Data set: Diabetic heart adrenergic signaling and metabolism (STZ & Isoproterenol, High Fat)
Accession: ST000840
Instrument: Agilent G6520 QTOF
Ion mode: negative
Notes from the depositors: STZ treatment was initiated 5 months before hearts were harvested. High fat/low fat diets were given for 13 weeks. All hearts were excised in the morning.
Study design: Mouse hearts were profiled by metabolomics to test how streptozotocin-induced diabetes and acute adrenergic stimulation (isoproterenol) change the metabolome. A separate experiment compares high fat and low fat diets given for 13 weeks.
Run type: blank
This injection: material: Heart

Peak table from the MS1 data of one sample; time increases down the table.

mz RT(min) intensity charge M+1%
120.037 5.45 1.9e3 - -
199.158 5.45 1.9e3 - -
387.237 5.45 1.7e3 - -
294.055 5.45 1.6e3 - -
229.143 5.47 4.6e3 - -
316.103 5.47 3.3e3 - -
381.357 5.47 2.3e3 - -
145.074 5.47 2.1e3 - -
483.281 5.47 1.5e3 - -
134.053 5.47 1.4e3 - -
499.271 5.49 5.2e3 1 36
285.086 5.49 2.1e3 - -
151.033 5.49 2.0e3 - -
183.091 5.49 1.9e3 - -
292.060 5.50 3.5e3 - -
868.541 5.50 3.3e3 - -
367.198 5.50 3.0e3 - -
389.254 5.50 2.6e3 1 30
269.137 5.52 5.2e3 - -
514.266 5.52 4.6e3 - -
413.280 5.52 2.5e3 - -
367.342 5.52 1.7e3 1 29
353.217 5.52 1.6e3 - -
236.081 5.54 4.7e3 - -
156.051 5.54 1.8e3 - -
189.102 5.54 1.5e3 - -
506.246 5.55 5.6e3 - -
177.119 5.55 4.9e3 1 17
402.197 5.55 2.0e3 - -
671.443 5.55 1.8e3 1 59
206.070 5.55 1.4e3 - -
202.097 5.57 3.1e3 - -
508.253 5.57 2.9e3 - -
470.270 5.57 2.2e3 - -
734.507 5.57 2.0e3 - -
507.256 5.57 1.8e3 - -
221.108 5.57 1.7e3 - -
788.515 5.59 2.1e3 - -
125.995 5.59 1.7e3 - -
781.507 5.59 1.4e3 - -
